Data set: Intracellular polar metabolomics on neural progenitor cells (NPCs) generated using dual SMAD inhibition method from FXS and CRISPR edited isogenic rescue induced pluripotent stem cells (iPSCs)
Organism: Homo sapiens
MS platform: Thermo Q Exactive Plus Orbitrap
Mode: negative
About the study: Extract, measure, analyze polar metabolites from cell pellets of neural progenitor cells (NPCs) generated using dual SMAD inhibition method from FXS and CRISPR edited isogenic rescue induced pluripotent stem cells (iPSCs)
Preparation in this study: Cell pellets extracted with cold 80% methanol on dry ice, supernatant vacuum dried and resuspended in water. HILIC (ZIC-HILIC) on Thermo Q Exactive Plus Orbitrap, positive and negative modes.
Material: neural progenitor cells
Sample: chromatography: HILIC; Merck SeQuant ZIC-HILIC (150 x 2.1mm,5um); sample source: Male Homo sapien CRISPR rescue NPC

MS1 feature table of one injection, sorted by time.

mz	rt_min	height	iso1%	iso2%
117.045	4.72	1.3e5	-	-
126.055	4.72	1.2e5	-	-
213.077	4.72	1.2e5	-	-
244.084	4.72	1.1e5	-	-
190.061	4.72	1.1e5	-	-
141.066	4.72	1.1e5	-	-
257.116	4.72	1.1e5	-	-
172.051	4.72	1.0e5	-	-
126.018	4.72	1.0e5	-	-
282.111	4.72	1.0e5	-	-
96.044	4.72	1.0e5	-	-
219.088	4.72	1.0e5	-	-
212.057	4.72	1.0e5	-	-
180.077	4.72	9.9e4	-	-
267.100	4.72	9.9e4	-	-
217.073	4.72	9.9e4	-	-
172.070	4.72	9.8e4	-	-
93.044	4.72	9.7e4	-	-
95.060	4.72	9.6e4	-	-
268.095	4.72	9.6e4	-	-
246.099	4.72	9.3e4	-	-
238.084	4.72	8.7e4	-	-
204.052	4.72	8.6e4	-	-
253.121	4.72	8.5e4	-	-
266.116	4.72	8.5e4	-	-
220.083	4.72	8.1e4	-	-
240.100	4.72	8.1e4	-	-
149.082	4.72	7.9e4	-	-
234.099	4.72	7.9e4	-	-
132.039	4.72	7.7e4	-	-
141.029	4.72	7.6e4	-	-
72.008	4.72	7.4e4	-	-
226.084	4.72	7.1e4	-	-
180.066	4.75	1.1e5	-	-
136.998	4.75	8.5e4	-	-
144.066	4.77	1.5e5	-	-
462.174	4.77	1.3e5	20	-
190.072	4.80	8.1e5	-	-
144.029	4.80	5.3e5	-	-
178.017	4.80	4.5e5	-	-
166.017	4.80	1.5e5	-	-
279.039	4.82	1.1e5	-	-
114.935	4.82	9.6e4	-	-
87.007	4.84	5.2e5	-	-
147.044	4.84	3.9e5	-	-
243.062	4.84	3.2e5	12	-
136.039	4.84	1.0e5	-	-
272.883	4.84	9.3e4	-	-
351.133	4.85	1.9e5	20	-
408.142	4.85	9.5e4	18	-
338.037	4.87	8.3e5	12	6
106.980	4.87	4.7e5	-	-
103.998	4.87	9.0e4	-	-
390.053	4.87	8.0e4	-	-
411.090	4.87	7.6e4	-	-
214.073	4.89	3.0e5	-	-
135.030	4.89	3.0e5	-	-
196.062	4.89	2.3e5	-	-
211.073	4.89	2.2e5	-	-
203.093	4.89	2.2e5	-	-
155.035	4.89	2.1e5	-	-
199.062	4.89	1.8e5	-	-
162.030	4.89	1.7e5	-	-
135.019	4.89	1.6e5	-	-
182.046	4.89	1.6e5	-	-
176.082	4.89	1.4e5	-	-
185.046	4.89	1.4e5	-	-
147.055	4.89	1.4e5	-	-
218.068	4.89	1.4e5	-	-
149.035	4.89	1.4e5	-	-
108.032	4.89	1.3e5	-	-
115.029	4.89	1.3e5	-	-
136.014	4.89	1.2e5	-	-
201.089	4.89	1.1e5	-	-
212.057	4.89	1.1e5	-	-
220.083	4.89	9.3e4	-	-
103.002	4.89	9.2e4	-	-
155.045	4.89	8.7e4	-	-
268.956	4.89	8.1e4	-	-
186.041	4.89	7.3e4	-	-
89.013	4.91	2.1e5	-	-
204.088	4.91	2.0e5	-	-
169.051	4.91	1.7e5	-	-
158.035	4.91	1.6e5	-	-
140.071	4.91	1.2e5	-	-
185.111	4.91	1.1e5	-	-
100.003	4.91	1.0e5	-	-
122.054	4.91	9.8e4	-	-
217.072	4.91	9.7e4	-	-
137.071	4.91	8.9e4	-	-
158.054	4.91	8.7e4	-	-
123.030	4.91	8.3e4	-	-
152.034	4.94	1.1e5	-	-
80.964	4.96	8.2e5	-	-
192.087	4.96	6.7e5	-	-
156.943	4.96	2.3e5	-	-
70.028	4.96	8.1e4	-	-
133.051	4.99	7.8e5	-	-
173.957	4.99	7.6e5	-	-
267.066	4.99	1.5e5	8	-
234.921	4.99	1.4e5	-	-
172.051	4.99	1.2e5	-	-
136.039	4.99	9.9e4	-	-
232.028	4.99	8.4e4	-	-
180.077	4.99	8.4e4	-	-
115.050	4.99	8.3e4	-	-
292.892	5.01	6.2e5	-	-
155.946	5.01	3.2e5	-	-
154.050	5.01	2.2e5	-	-
116.034	5.03	6.5e5	-	-
96.976	5.03	5.6e5	-	-
250.039	5.03	5.4e5	10	-
174.954	5.03	5.0e5	-	-
208.934	5.03	2.7e5	-	-
139.006	5.03	1.9e5	-	-
334.027	5.03	1.6e5	-	-
293.891	5.03	1.3e5	7	-
195.905	5.03	1.1e5	-	-
168.049	5.03	9.5e4	-	-
288.120	5.03	8.7e4	-	-
197.092	5.03	8.6e4	-	-
220.101	5.03	7.4e4	-	-
113.023	5.06	8.6e5	-	-
129.018	5.06	6.7e5	-	-
170.996	5.06	5.1e5	-	-
135.030	5.06	3.1e5	-	-
222.044	5.06	1.7e5	-	-
294.888	5.06	8.0e4	-	-
143.070	5.06	7.9e4	-	-
288.909	5.06	7.6e4	-	-
91.039	5.06	7.5e4	-	-
412.004	5.06	1.2e5	-	-
311.902	5.06	8.5e4	-	-
87.007	5.08	7.2e5	-	-
89.020	5.08	3.7e5	-	-
194.939	5.08	2.1e5	-	-
135.066	5.08	1.9e5	-	-
220.084	5.08	9.2e4	-	-
169.051	5.08	9.2e4	-	-
171.077	5.08	8.4e4	-	-
157.013	5.08	7.3e4	-	-
286.912	5.11	1.5e5	-	-
210.931	5.11	1.3e5	-	-
174.961	5.11	1.3e5	-	-
370.869	5.11	1.2e5	-	-
134.972	5.11	8.7e4	-	-
179.034	5.11	8.6e4	-	-
136.990	5.11	8.5e4	-	-
95.979	5.13	8.4e5	-	-
89.020	5.13	5.8e5	-	-
133.051	5.13	5.5e5	-	-
89.013	5.13	2.0e5	-	-
269.979	5.13	1.9e5	-	-
74.992	5.13	1.4e5	-	-
336.899	5.13	8.9e4	-	-
217.035	5.13	7.3e4	-	-
335.988	5.13	9.3e4	13	-
270.976	5.15	6.8e5	-	-
186.045	5.15	5.3e5	-	-
71.012	5.15	4.7e5	-	-
310.902	5.15	4.3e5	-	-
162.022	5.15	4.2e5	-	-
288.986	5.15	4.2e5	-	-
152.001	5.15	3.5e5	-	-
251.071	5.15	3.1e5	7	3
233.924	5.15	2.7e5	-	-
226.083	5.15	2.5e5	-	-
191.049	5.15	1.4e5	-	-
406.903	5.15	1.2e5	-	-
140.967	5.15	1.2e5	-	-
287.990	5.15	9.9e4	-	-
78.958	5.15	9.4e4	-	-
271.975	5.15	8.2e4	15	-
298.990	5.15	7.8e4	-	-
348.953	5.15	7.4e4	-	-
91.027	5.18	7.4e5	-	-
221.012	5.18	5.4e5	4	2
96.968	5.18	1.5e5	-	-
138.019	5.18	1.3e5	-	-
192.997	5.18	1.0e5	-	-
312.899	5.18	7.5e4	-	-
141.066	5.20	9.8e4	-	-
84.027	5.20	9.0e4	-	-
120.065	5.22	5.1e5	-	-
88.996	5.22	3.2e5	-	-
94.991	5.22	9.8e4	-	-
154.086	5.22	8.0e4	-	-
133.051	5.25	7.2e5	-	-
76.003	5.25	2.0e5	-	-
304.053	5.25	1.2e5	-	-
177.041	5.25	1.2e5	-	-
98.035	5.25	1.2e5	-	-
115.014	5.25	1.2e5	-	-
97.003	5.25	1.0e5	-	-
115.050	5.25	9.4e4	-	-
137.071	5.25	9.1e4	-	-
119.043	5.25	8.6e4	-	-
259.095	5.25	7.9e4	-	-
186.041	5.25	7.8e4	-	-
150.055	5.25	7.6e4	-	-
